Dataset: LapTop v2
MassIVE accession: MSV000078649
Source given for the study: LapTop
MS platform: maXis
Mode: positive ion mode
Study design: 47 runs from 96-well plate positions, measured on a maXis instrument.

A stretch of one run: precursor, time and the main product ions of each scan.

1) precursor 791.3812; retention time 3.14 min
{"mz": [151.0393, 161.0976, 181.0513, 199.0724, 211.0756, 225.0904, 237.0896, 241.0857, 253.1233, 261.1249, 279.1385, 280.1396, 297.1477, 298.1531],
 "rel_int": [6, 5, 7, 10, 50, 23, 19, 6, 6, 5, 100, 25, 26, 7]}

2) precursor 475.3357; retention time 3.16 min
{"mz": [109.0636, 120.0409, 131.0636, 173.0941, 174.0885, 190.0899, 200.0827, 211.0754, 212.0793, 215.0879, 237.0958, 238.0849, 279.1359, 307.1135],
 "rel_int": [21, 23, 22, 22, 26, 22, 29, 94, 22, 24, 35, 21, 100, 22]}

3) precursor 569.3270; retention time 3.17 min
{"mz": [123.0378, 167.0712, 181.0513, 205.0476, 251.1307, 267.1488, 283.1481, 307.1537, 309.1682, 311.1439, 321.1264, 323.1471, 325.1995, 567.3160],
 "rel_int": [34, 61, 100, 73, 39, 33, 33, 36, 43, 34, 52, 70, 60, 36]}

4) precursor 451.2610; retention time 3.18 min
{"mz": [97.0431, 119.0517, 140.0459, 153.0547, 155.0705, 163.1232, 167.0693, 172.1327, 181.0486, 194.0531, 194.1168, 251.1247, 267.1546, 389.1776],
 "rel_int": [29, 44, 35, 34, 70, 29, 52, 30, 100, 30, 33, 34, 35, 33]}

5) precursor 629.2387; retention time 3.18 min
{"mz": [153.0717, 167.1109, 181.0521, 205.0487, 206.0582, 211.0829, 265.0881, 271.0921, 278.0998, 280.1011, 281.0804, 337.1650, 341.0955, 369.2299],
 "rel_int": [20, 23, 23, 100, 18, 18, 25, 22, 22, 18, 20, 18, 31, 36]}

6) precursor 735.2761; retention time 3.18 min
{"mz": [175.0362, 181.0517, 197.0997, 219.1080, 239.0741, 242.1587, 267.1220, 315.1419, 381.1792, 385.1232, 399.1416, 409.1844, 475.1558, 505.1233],
 "rel_int": [100, 52, 50, 53, 50, 50, 55, 83, 63, 56, 58, 63, 63, 51]}

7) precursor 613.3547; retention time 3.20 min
{"mz": [134.0976, 147.0803, 167.0686, 175.0707, 181.0482, 182.0516, 213.0833, 229.1192, 349.1630, 351.1706, 353.1912, 367.1789, 369.1885, 496.2684],
 "rel_int": [17, 14, 15, 15, 100, 17, 17, 16, 15, 20, 39, 18, 17, 15]}

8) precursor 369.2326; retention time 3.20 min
{"mz": [136.0514, 148.0497, 150.0599, 162.0682, 191.1360, 218.1292, 219.1325, 236.1405, 237.1409, 251.0838, 351.2167, 367.1738, 367.2101, 367.2578],
 "rel_int": [21, 100, 19, 17, 16, 79, 16, 76, 26, 17, 27, 32, 59, 18]}

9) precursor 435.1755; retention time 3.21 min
{"mz": [103.0540, 105.0323, 108.0195, 115.0538, 138.0596, 153.0541, 167.0694, 172.0535, 181.0483, 189.0561, 218.0560, 233.0799, 260.1483, 309.0769],
 "rel_int": [22, 19, 19, 18, 18, 20, 40, 19, 100, 19, 20, 70, 25, 19]}

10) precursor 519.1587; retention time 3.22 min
{"mz": [130.0593, 151.0416, 161.0261, 181.0482, 191.0397, 195.1048, 233.1142, 249.1048, 251.1300, 261.1108, 266.1445, 291.1211, 305.1423, 365.0785],
 "rel_int": [32, 30, 29, 100, 41, 38, 34, 30, 44, 43, 31, 46, 35, 43]}

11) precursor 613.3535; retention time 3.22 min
{"mz": [151.0379, 167.0637, 181.0499, 182.0500, 225.1152, 249.1067, 257.0904, 267.1530, 295.1345, 351.1782, 353.1890, 367.2415, 369.2184, 610.2899],
 "rel_int": [12, 8, 100, 14, 11, 11, 10, 9, 11, 11, 13, 8, 21, 9]}

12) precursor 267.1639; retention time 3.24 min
{"mz": [103.0550, 115.0537, 116.0627, 128.0625, 129.0690, 141.0685, 144.0579, 157.0640, 159.0792, 161.0596, 171.0454, 187.0734, 203.0718, 249.1448],
 "rel_int": [25, 79, 57, 92, 50, 100, 60, 32, 47, 23, 24, 46, 32, 38]}

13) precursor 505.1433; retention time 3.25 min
{"mz": [137.0955, 149.0972, 149.1299, 167.0681, 173.1321, 177.1620, 181.0497, 191.1415, 204.0784, 209.1540, 265.1052, 265.1415, 267.1551, 268.1596],
 "rel_int": [19, 25, 14, 14, 15, 25, 24, 14, 15, 21, 43, 49, 100, 19]}

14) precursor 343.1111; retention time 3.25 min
{"mz": [95.0521, 97.0296, 97.0640, 105.0708, 108.0196, 110.0373, 123.0080, 125.0221, 125.0599, 138.0300, 140.0470, 153.0554, 181.0499, 182.0539],
 "rel_int": [9, 5, 7, 6, 6, 6, 8, 6, 10, 10, 19, 11, 100, 13]}

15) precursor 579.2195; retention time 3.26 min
{"mz": [145.0658, 167.0695, 167.0962, 168.0744, 173.0646, 181.0505, 265.1379, 267.1559, 307.1528, 335.1560, 337.1626, 339.1754, 387.1469, 577.2235],
 "rel_int": [31, 100, 25, 27, 26, 45, 28, 70, 30, 32, 23, 27, 36, 55]}

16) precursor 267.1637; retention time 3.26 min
{"mz": [115.0533, 116.0616, 128.0627, 129.0689, 131.0499, 141.0689, 144.0548, 145.0633, 157.0642, 159.0800, 161.0604, 170.0723, 204.0754, 249.1450],
 "rel_int": [100, 39, 96, 49, 45, 60, 38, 46, 29, 53, 37, 27, 33, 35]}

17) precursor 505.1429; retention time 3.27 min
{"mz": [109.0647, 137.0935, 151.1112, 157.0635, 170.0673, 175.1495, 177.1652, 181.0475, 203.0744, 209.1535, 265.1389, 267.1573, 279.0869, 283.1278],
 "rel_int": [30, 20, 17, 19, 18, 34, 20, 42, 26, 22, 21, 100, 32, 18]}

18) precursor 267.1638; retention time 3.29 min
{"mz": [104.0633, 115.0530, 122.0626, 131.0455, 131.0871, 141.0720, 153.0717, 157.0630, 158.0803, 161.0913, 172.0461, 204.0732, 249.1039, 249.1459],
 "rel_int": [25, 60, 25, 31, 39, 38, 30, 30, 38, 34, 32, 35, 58, 100]}

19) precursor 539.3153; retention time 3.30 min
{"mz": [119.0833, 137.0583, 140.0499, 151.0363, 163.0720, 175.0791, 181.0491, 219.0991, 267.1565, 293.1330, 295.1318, 300.0023, 325.0939, 327.1542],
 "rel_int": [17, 58, 20, 15, 21, 18, 100, 17, 64, 16, 26, 13, 23, 13]}

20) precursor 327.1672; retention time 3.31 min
{"mz": [103.0556, 115.0549, 117.0683, 121.0658, 122.0375, 128.0638, 131.0495, 137.0600, 151.0731, 163.0787, 172.0570, 175.0753, 185.0623, 325.1590],
 "rel_int": [100, 40, 45, 29, 89, 34, 44, 99, 33, 82, 30, 59, 50, 30]}

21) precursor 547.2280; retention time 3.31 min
{"mz": [167.0708, 181.0500, 227.1238, 255.1650, 267.1566, 289.0983, 303.1360, 305.1358, 306.1381, 307.1527, 308.1103, 412.2032, 468.1832, 470.2681],
 "rel_int": [39, 36, 36, 30, 99, 32, 46, 100, 31, 67, 31, 32, 40, 31]}

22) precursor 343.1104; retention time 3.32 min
{"mz": [94.0455, 103.0532, 105.0702, 117.0684, 122.0363, 131.0482, 133.0665, 137.0603, 138.0631, 140.0436, 145.0649, 158.0694, 181.0500, 185.1154],
 "rel_int": [10, 20, 10, 10, 57, 13, 12, 100, 11, 10, 9, 10, 27, 11]}

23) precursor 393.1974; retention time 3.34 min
{"mz": [146.0342, 151.0381, 188.1250, 232.0966, 254.1526, 269.0766, 328.1467, 333.2093, 351.1689, 357.1115, 360.2239, 364.2206, 375.1935, 391.1788],
 "rel_int": [79, 97, 73, 68, 66, 77, 68, 69, 76, 77, 69, 71, 86, 100]}

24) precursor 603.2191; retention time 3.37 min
{"mz": [137.0561, 181.0495, 182.0523, 185.0416, 190.0631, 197.0810, 285.1321, 307.1465, 309.0956, 319.1111, 331.1142, 339.1070, 440.1401, 441.1505],
 "rel_int": [28, 100, 22, 47, 21, 31, 21, 18, 25, 20, 27, 18, 67, 76]}

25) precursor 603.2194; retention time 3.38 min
{"mz": [137.0611, 165.0546, 167.0707, 181.0485, 185.0417, 188.0827, 275.0880, 307.1458, 319.1189, 323.1553, 331.1180, 378.1001, 440.1457, 441.1452],
 "rel_int": [32, 43, 33, 100, 61, 21, 20, 26, 40, 25, 30, 23, 34, 48]}

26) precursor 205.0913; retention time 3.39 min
{"mz": [102.0450, 114.9668, 115.0529, 116.0579, 117.0680, 126.0470, 129.0701, 131.0462, 143.0552, 147.0413, 155.0636, 157.0278, 163.0077, 190.0586],
 "rel_int": [49, 14, 100, 26, 41, 15, 21, 15, 15, 48, 14, 32, 17, 29]}

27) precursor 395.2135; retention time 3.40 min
{"mz": [95.0861, 97.9678, 105.0665, 107.0846, 142.0763, 149.0609, 159.9024, 167.0703, 191.0617, 211.1167, 299.0075, 377.1761, 380.2029, 393.1847],
 "rel_int": [25, 25, 39, 36, 35, 35, 24, 100, 27, 28, 26, 24, 25, 69]}

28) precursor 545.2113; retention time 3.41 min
{"mz": [134.0791, 137.0608, 151.0356, 163.0789, 165.1373, 167.0703, 181.0512, 184.0775, 189.0167, 205.0840, 231.0708, 265.1383, 307.1512, 319.1223],
 "rel_int": [12, 29, 18, 29, 13, 19, 39, 15, 18, 13, 12, 22, 100, 13]}

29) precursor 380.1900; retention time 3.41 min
{"mz": [105.0678, 109.1045, 121.0620, 148.0526, 149.0593, 150.0676, 151.0686, 167.0312, 197.1004, 248.1389, 249.1408, 306.2132, 319.1530, 359.2131],
 "rel_int": [8, 12, 16, 15, 25, 46, 8, 8, 8, 100, 11, 8, 8, 8]}

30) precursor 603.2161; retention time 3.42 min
{"mz": [123.0820, 167.0693, 179.0706, 181.0498, 185.0882, 204.0374, 205.0449, 207.0648, 273.1085, 307.1506, 319.1162, 319.1659, 440.1377, 441.1519],
 "rel_int": [27, 63, 51, 78, 26, 26, 26, 58, 34, 100, 29, 28, 28, 46]}
